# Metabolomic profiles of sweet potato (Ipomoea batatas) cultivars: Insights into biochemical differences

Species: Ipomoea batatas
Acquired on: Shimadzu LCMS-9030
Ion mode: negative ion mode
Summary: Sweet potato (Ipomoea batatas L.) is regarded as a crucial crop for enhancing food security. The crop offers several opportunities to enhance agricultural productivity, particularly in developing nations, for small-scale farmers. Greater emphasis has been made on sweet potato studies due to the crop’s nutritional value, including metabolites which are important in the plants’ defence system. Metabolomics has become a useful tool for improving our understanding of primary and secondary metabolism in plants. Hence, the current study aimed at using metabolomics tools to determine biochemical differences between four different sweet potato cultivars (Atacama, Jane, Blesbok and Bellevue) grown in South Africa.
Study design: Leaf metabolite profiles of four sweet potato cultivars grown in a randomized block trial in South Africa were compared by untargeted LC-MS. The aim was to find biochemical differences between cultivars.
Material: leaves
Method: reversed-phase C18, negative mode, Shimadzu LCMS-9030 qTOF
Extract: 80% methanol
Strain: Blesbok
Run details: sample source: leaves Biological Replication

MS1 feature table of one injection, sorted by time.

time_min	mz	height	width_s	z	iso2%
3.22	354.6337	9.4e2	14	-	-
3.22	443.0837	2.9e3	22	-	-
3.22	708.4894	2.7e3	5	-	-
3.22	353.3892	2.1e3	11	-	-
3.22	353.7610	2.0e3	2	-	-
3.22	353.7879	1.8e3	10	-	-
3.22	708.8042	1.8e3	11	2	-
3.22	354.5138	1.1e3	19	-	-
3.22	709.9124	1.0e3	5	-	-
3.23	708.4587	2.7e3	8	-	-
3.23	367.0674	2.2e3	22	-	-
3.23	707.4142	1.3e3	9	3	-
3.23	193.0606	1.2e3	17	-	-
3.23	708.3113	2.8e3	2	-	-
3.23	708.0179	2.7e3	3	-	-
3.23	749.1559	3.0e3	22	-	-
3.23	729.3230	3.0e3	1	-	-
3.23	709.0904	2.6e3	8	1	-
3.23	709.6257	1.0e3	2	-	-
3.23	353.2890	1.0e3	9	-	-
3.23	723.1781	8.3e2	23	-	-
3.24	709.5427	1.7e3	3	-	-
3.24	710.3116	8.2e2	5	1	-
3.24	709.5568	2.3e3	2	-	-
3.24	659.1611	2.0e3	10	-	-
3.24	353.6632	1.5e3	8	-	-
3.24	354.7887	9.9e2	12	-	-
3.24	354.2317	1.8e3	22	3	-
3.24	353.5781	1.7e3	4	-	-
3.24	750.1597	1.2e3	24	-	-
3.24	709.9180	1.1e3	2	-	-
3.25	746.1418	1.3e3	19	-	-
3.25	354.2552	1.3e3	20	-	-
3.25	707.1328	1.3e3	2	-	-
3.25	353.6222	1.1e3	4	-	-
3.25	730.3134	9.3e2	2	-	-
3.25	353.4159	1.5e3	12	-	-
3.26	708.3897	2.7e3	1	-	-
3.26	708.0606	1.2e3	4	-	-
3.26	352.0774	9.6e2	14	-	-
3.26	709.5413	1.1e3	3	-	-
3.27	729.3244	2.6e3	1	-	-
3.27	353.6785	1.2e3	5	-	-
3.27	351.0726	3.1e3	19	-	-
3.27	709.3382	2.1e3	1	-	-
3.27	708.4705	1.3e3	4	-	-
3.27	708.5116	1.2e3	1	-	-
3.27	707.6751	8.1e2	3	-	-
3.27	707.5132	1.8e3	1	3	-
3.27	549.1113	9.2e2	4	-	-
3.27	707.6952	9.2e2	3	-	-
3.28	672.1697	1.6e3	10	1	-
3.28	660.1604	8.0e2	10	-	-
3.28	465.0730	1.2e3	13	-	-
3.29	708.0981	2.2e3	2	-	-
3.29	353.2222	2.1e3	5	-	-
3.30	708.4050	1.4e3	2	-	-
3.30	191.1355	1.3e3	3	-	-
3.30	353.3678	1.2e3	3	-	-
3.30	353.4847	1.1e3	2	-	-
3.30	453.0123	1.3e3	28	-	-
3.30	707.5256	1.0e3	3	-	-
3.30	353.5779	1.7e3	1	-	-
3.31	707.8056	1.7e3	2	-	-
3.31	751.1499	1.5e3	25	-	-
3.31	353.6501	8.2e2	5	-	-
3.31	367.1037	1.3e3	6	-	-
3.32	353.5684	1.5e3	1	-	-
3.32	437.0429	1.3e3	8	-	-
3.32	443.0585	2.4e3	8	-	-
3.32	708.3716	2.3e3	2	-	-
3.32	391.0472	1.1e3	6	-	-
3.33	708.3212	1.9e3	3	-	-
3.33	353.6075	8.1e2	1	-	-
3.34	376.0739	1.9e3	10	-	-
3.34	422.0790	2.9e3	11	-	-
3.34	353.5028	1.4e3	1	-	-
3.35	612.1664	1.5e3	4	-	-
3.35	353.3847	1.3e3	2	-	-
3.35	413.0447	1.2e3	8	-	-
3.35	353.4046	1.4e3	3	-	-
3.35	353.3352	8.5e2	2	-	-
3.36	411.0473	2.9e3	11	-	-
3.36	665.1745	1.1e3	4	-	-
3.37	416.0843	2.2e3	9	-	-
3.37	728.1557	2.2e3	4	-	-
3.37	492.1516	1.2e3	6	-	-
3.37	707.3617	1.2e3	1	-	-
3.37	353.5878	9.3e2	2	-	-
3.37	353.6732	9.1e2	1	-	-
3.37	270.9919	1.4e3	7	-	-
3.37	356.1033	1.9e3	4	-	-
3.37	192.0381	1.3e3	5	-	-
3.38	401.1000	2.4e3	5	-	-
3.38	509.1303	1.2e3	5	-	-
3.38	587.1449	1.7e3	5	-	-
3.38	176.0113	9.6e2	5	-	-
3.38	636.1404	9.0e2	4	-	-
3.39	411.1281	1.1e3	5	-	-
3.39	428.0924	9.8e2	7	-	-
3.39	511.1459	1.1e3	6	-	-
3.39	537.1987	9.1e2	4	-	-
3.40	353.1748	8.3e2	2	-	-
3.40	329.0898	1.1e3	7	-	-
3.41	604.1690	1.9e3	5	-	-
3.41	717.1665	1.2e3	4	-	-
3.41	695.1844	2.8e3	5	1	-
3.41	191.0171	1.7e3	3	-	-
3.41	478.1576	1.1e3	5	-	-
3.41	353.1791	8.3e2	1	-	-
3.42	409.0766	1.6e3	5	-	-
3.42	353.1999	2.5e3	7	-	-
3.42	449.0846	1.2e3	9	-	-
3.42	433.0442	9.8e2	5	-	-
3.43	206.0822	1.9e3	5	-	-
3.43	300.1091	8.0e2	4	-	-
3.43	693.1621	8.2e2	2	-	-
3.44	385.1145	2.1e3	5	1	43
3.44	515.1387	1.5e3	3	-	-
3.44	439.0881	1.3e3	4	-	-
3.44	357.1184	1.3e3	8	-	-
3.44	337.0929	1.5e3	4	-	-
3.44	423.0872	1.1e3	13	-	-
3.44	346.1148	9.6e2	4	-	-
3.44	545.1527	1.2e3	5	-	-
3.44	769.2067	9.9e2	4	-	-
3.44	473.1310	9.3e2	3	-	-
3.44	207.0509	7.8e2	5	-	-
3.45	737.1955	1.9e3	4	-	-
3.45	409.1722	7.8e2	4	-	-
3.45	501.1324	9.0e2	2	-	-
3.45	439.1748	8.1e2	3	-	-
3.45	315.1086	1.8e3	4	-	-
3.46	417.1025	9.6e2	3	-	-
3.46	738.1981	8.2e2	5	-	-
3.46	429.1415	1.3e3	3	-	-
3.46	413.1671	9.7e2	5	-	-
3.46	549.1269	8.8e2	5	-	-
3.46	447.1879	9.9e2	5	-	-
3.47	371.0972	1.4e3	4	-	-
3.47	467.1260	1.3e3	6	-	-
3.47	516.1235	8.6e2	5	-	-
3.48	499.1105	1.0e3	6	-	-
3.48	328.0554	8.4e2	6	-	-
3.48	626.1461	1.2e3	6	-	-
3.48	466.0207	1.1e3	6	-	-
3.48	403.1619	9.2e2	5	-	-
3.48	555.1130	1.9e3	4	1	-
3.48	463.1463	1.2e3	5	-	-
3.48	363.0759	1.1e3	5	-	-
3.48	533.2596	1.0e3	1	-	-
3.48	693.1354	9.7e2	3	-	-
3.48	910.2353	9.0e2	1	-	-
3.48	467.0152	8.5e2	4	-	-
3.49	891.2222	8.6e2	3	-	-
3.49	636.1408	7.8e2	3	-	-
3.50	662.1303	1.5e3	5	-	-
3.50	515.1209	2.1e3	6	-	-
3.50	457.1357	1.3e3	7	-	-
3.50	836.1858	9.0e2	10	-	-
3.50	308.0708	1.9e3	5	-	-
3.50	305.4478	1.1e3	2	-	-
3.51	633.1309	3.0e3	4	-	-
3.51	901.2462	2.6e3	3	1	-
3.51	909.2242	2.0e3	5	-	-
3.51	306.1987	1.2e3	3	-	-
3.51	305.4873	8.7e2	2	-	-
3.51	923.2297	1.9e3	4	1	-
3.51	441.1617	1.8e3	5	1	-
3.51	376.0739	1.4e3	6	-	-
3.51	306.1757	9.5e2	4	-	-
3.51	971.2460	2.7e3	3	1	-
3.51	658.1574	2.0e3	4	-	-
3.51	353.3901	1.5e3	2	-	-
3.51	598.1774	1.4e3	5	-	-
3.51	596.2933	1.3e3	3	-	-
3.51	353.3101	1.1e3	2	-	-
3.51	305.3256	8.4e2	2	-	-
3.51	627.1047	8.1e2	4	-	-
3.51	353.6110	7.9e2	2	-	-
3.52	625.1422	3.2e3	5	-	-
3.52	451.0619	2.7e3	5	-	-
3.52	354.3446	1.3e3	1	-	-
3.52	931.2192	1.2e3	3	1	-
3.52	733.1559	1.1e3	2	-	-
3.52	357.0824	1.7e3	4	1	-
3.52	979.2381	1.1e3	3	-	-
3.52	760.0960	1.1e3	3	-	-
3.52	353.7982	1.0e3	2	-	-
3.52	354.4574	9.5e2	3	-	-
3.52	703.1321	1.5e3	4	-	-
3.52	353.3631	1.1e3	3	-	-
3.52	751.1489	1.0e3	4	-	-
3.52	634.1339	9.8e2	4	-	-
3.53	951.2447	1.2e3	5	-	-
3.53	354.2317	9.2e2	6	-	-
3.53	354.4101	8.0e2	3	-	-
3.53	429.1045	1.5e3	4	-	-
3.53	437.0409	9.0e2	5	-	-
3.53	353.5543	8.2e2	3	3	-
3.54	710.1922	1.2e3	5	-	-
3.54	353.6754	9.4e2	3	-	-
3.54	354.3019	9.1e2	4	3	-
3.54	452.0055	8.8e2	5	-	-
3.54	337.1123	8.4e2	1	-	-
3.54	357.0611	1.3e3	8	-	-
3.54	221.0452	9.2e2	3	-	-
3.55	353.7345	8.6e2	3	-	-
3.55	353.6936	1.2e3	2	-	-
3.55	666.1446	8.8e2	2	-	-
3.55	733.1425	2.0e3	3	1	-
3.55	356.0994	1.5e3	6	-	-
3.55	354.2082	1.3e3	5	-	-
3.55	763.2439	1.0e3	8	-	-
3.55	354.1872	8.4e2	6	-	-
3.55	505.1566	8.1e2	5	-	-
3.56	756.1778	1.5e3	3	-	-
3.56	715.1724	9.8e2	6	-	-
3.56	353.3152	9.6e2	2	-	-
3.56	973.2652	9.0e2	7	-	-
3.56	335.0778	2.8e3	9	-	-
3.56	665.1458	2.6e3	4	-	-
3.56	647.1824	2.3e3	7	-	-
3.56	404.1506	1.6e3	6	-	-
3.56	353.4782	1.2e3	2	-	-
3.56	734.1955	1.1e3	4	1	-
3.56	353.3334	9.1e2	4	-	-
3.56	715.1331	2.0e3	3	1	-
3.56	267.0668	1.2e3	4	-	-
3.56	613.1373	9.3e2	5	-	-
3.57	393.0389	2.1e3	5	-	-
3.57	509.1311	1.3e3	5	-	-
3.57	761.2032	1.2e3	6	-	-
3.57	768.2734	9.6e2	5	-	-
3.57	269.0822	2.3e3	5	-	-
3.57	533.2292	1.5e3	5	-	-
3.57	659.2035	1.1e3	3	-	-
3.57	737.1397	1.0e3	7	-	-
3.57	305.1748	2.3e3	8	-	-
3.57	449.2040	1.7e3	5	-	-
3.57	403.0684	7.9e2	4	-	-
3.58	885.2118	3.0e3	10	1	-
3.58	406.1657	2.8e3	5	1	-
3.58	738.1689	2.4e3	3	1	-
3.58	673.1825	1.5e3	4	1	-
3.58	531.2390	1.4e3	2	-	-
3.58	387.1300	1.1e3	6	-	-
3.58	718.1954	9.1e2	1	-	-
3.58	677.1554	2.4e3	4	1	-
3.58	565.1564	1.2e3	5	-	-
3.58	475.1465	8.2e2	3	-	-
3.59	395.0382	1.1e3	6	-	-
3.59	663.1767	8.7e2	3	-	-
3.59	353.1767	8.7e2	3	-	-
3.59	359.0777	1.5e3	4	-	-
3.59	875.2083	1.4e3	6	-	-
3.59	373.0943	1.5e3	5	-	-
3.60	826.2204	2.8e3	4	1	-
3.60	423.1328	2.0e3	5	-	-
3.60	889.1845	1.7e3	8	-	-
3.60	405.0808	1.1e3	4	-	-
3.60	547.1105	9.0e2	10	-	-
3.60	891.1991	3.0e3	6	1	23
3.60	824.2068	2.7e3	5	1	-
3.60	585.6317	1.0e3	8	-	-
3.60	816.1719	9.2e2	8	-	-
3.60	703.1525	1.6e3	6	1	-
3.60	851.2100	1.3e3	5	1	-
3.60	653.1559	1.1e3	4	-	-
3.60	623.3170	8.2e2	3	-	-
3.60	353.1840	8.2e2	4	-	-
3.61	887.2259	2.5e3	10	1	-
3.61	853.2197	1.1e3	7	-	-
3.61	555.1128	2.1e3	7	-	-
3.61	695.3193	1.4e3	1	-	-
3.61	527.0505	1.0e3	5	-	-
3.61	522.1338	8.5e2	3	-	-
3.61	377.1249	8.2e2	5	-	-
3.61	425.1671	1.4e3	4	-	-
3.61	345.0981	1.0e3	4	-	-
3.61	445.0963	9.3e2	6	-	-
3.62	705.1686	3.2e3	13	1	-
3.62	295.0826	2.2e3	5	1	-
3.62	393.1769	1.9e3	8	-	-
3.62	246.0770	1.8e3	6	-	-
3.62	609.1459	1.5e3	5	1	-
3.62	743.1490	1.3e3	3	-	-
3.62	425.1416	8.0e2	3	-	-
3.62	815.1698	1.5e3	9	-	-
3.62	438.1383	1.3e3	5	-	-
3.62	718.1507	1.2e3	4	-	-
3.62	409.0759	1.1e3	3	-	-
3.62	643.1331	1.1e3	5	-	-
3.62	137.0241	3.4e3	4	-	-
3.62	435.0983	2.2e3	4	-	-
3.62	442.1024	7.9e2	4	-	-
3.63	551.1780	2.1e3	8	1	-
3.63	389.0886	2.0e3	4	-	-
3.63	381.0830	1.7e3	4	-	-
3.63	433.2090	1.3e3	5	-	-
3.63	773.2533	9.8e2	4	-	-
3.63	775.1794	8.7e2	5	-	-
3.63	401.1090	7.8e2	5	-	-
3.63	273.0077	2.3e3	5	-	-
3.63	455.0984	1.4e3	4	1	-
3.63	741.2626	9.8e2	7	-	-
3.63	533.2396	9.8e2	2	-	-
3.63	532.2247	8.6e2	3	-	-
3.64	717.1445	2.3e3	10	-	-
3.64	351.1294	2.0e3	4	-	-
3.64	433.5987	1.8e3	7	-	-
3.64	399.1300	2.4e3	4	1	-
3.64	745.2366	1.7e3	7	1	-
3.64	597.1301	1.6e3	4	-	-
3.64	531.2400	1.6e3	5	-	-
3.64	517.1359	1.2e3	5	-	-
3.64	456.1576	9.3e2	6	-	-
3.64	556.1197	9.2e2	5	-	-
3.64	869.3712	9.2e2	2	-	-
3.64	925.2278	1.4e3	3	-	-
3.65	401.1444	2.1e3	5	-	-
3.65	667.6533	1.1e3	8	2	-
3.65	797.3239	1.0e3	4	-	-
3.65	487.1273	9.8e2	6	-	-
3.65	255.1237	8.6e2	4	-	-
3.65	214.1083	8.5e2	5	-	-
3.65	403.1609	8.4e2	8	-	-
3.65	967.2383	1.7e3	4	1	-
3.65	775.3399	1.3e3	3	1	-
3.65	836.2110	9.1e2	1	-	-
3.65	319.1395	1.5e3	4	-	-
3.65	517.1288	9.9e2	2	-	-
3.66	491.1400	2.8e3	4	-	-
3.66	691.1502	2.1e3	7	-	-
3.66	532.2620	9.0e2	3	-	-
3.66	307.0776	2.1e3	5	-	-
3.66	698.1724	1.2e3	10	-	-
3.67	411.1338	2.8e3	4	-	-
3.67	543.0459	2.3e3	6	1	-
3.67	755.2787	1.7e3	3	1	-
3.67	838.2187	1.1e3	2	-	-
3.67	601.1400	8.9e2	3	-	-
3.67	771.1838	3.2e3	5	1	63
3.67	473.1309	1.5e3	11	-	-
3.67	691.2653	1.1e3	4	-	-
3.67	695.3377	9.2e2	4	-	-
3.67	919.2559	8.5e2	2	-	-
3.68	727.2472	1.6e3	3	1	-
3.68	839.2222	1.1e3	5	-	-
3.68	629.0891	9.4e2	2	-	-
3.68	965.2561	8.7e2	2	-	-
3.68	875.2122	8.2e2	2	-	-
3.68	435.0926	2.3e3	5	-	-
3.68	467.1601	2.2e3	8	-	-
3.68	818.1756	1.3e3	6	-	-
3.68	389.1303	1.1e3	3	-	-
3.68	721.1993	9.9e2	4	-	-
3.69	735.2152	2.0e3	3	-	-
3.69	899.2276	1.9e3	8	1	-
3.69	206.0825	1.7e3	4	-	-
3.69	307.0827	1.5e3	3	-	-
3.69	681.2404	9.8e2	4	-	-
3.69	294.0941	8.6e2	1	-	-
3.69	634.1246	8.1e2	5	-	-
3.69	365.0515	2.7e3	4	1	-
3.69	383.0993	2.2e3	15	1	-
3.69	695.3022	1.5e3	5	-	-
3.69	492.1431	9.9e2	3	-	-
3.69	548.1510	9.8e2	3	-	-
3.69	369.0830	3.2e3	5	1	-
3.69	521.1307	3.2e3	5	1	-
3.69	421.1660	1.8e3	5	-	-
3.69	901.2417	1.5e3	12	-	-
3.69	532.2457	1.4e3	2	-	-
3.69	440.0972	1.2e3	5	-	-
3.69	803.1867	1.2e3	7	-	-
3.69	397.1146	9.3e2	6	-	-
3.69	883.1970	8.0e2	8	-	-
3.70	161.0816	3.3e3	4	-	-
3.70	203.0923	2.4e3	3	-	-
3.70	657.1870	2.2e3	5	-	-
3.70	554.1018	1.5e3	4	-	-
3.70	469.1382	1.4e3	7	-	-
3.70	865.1939	1.4e3	3	-	-
3.70	979.2267	1.4e3	3	1	-
3.70	838.2313	1.3e3	3	-	-
3.70	667.1508	1.2e3	7	-	-
3.70	359.0983	1.2e3	3	-	-
3.70	563.1424	2.1e3	6	-	-
3.70	605.6432	9.2e2	4	-	-
3.70	844.1760	8.4e2	3	-	-
3.70	661.1216	1.7e3	3	-	-
3.70	873.2295	1.6e3	2	-	-
3.70	993.2529	1.6e3	4	1	-
3.70	366.1861	1.2e3	4	-	-
3.70	294.0979	1.2e3	4	-	-
3.70	998.2168	1.2e3	9	-	-
3.70	641.1920	1.1e3	3	-	-
3.70	533.2596	8.9e2	2	-	-
3.70	725.2676	8.3e2	4	-	-
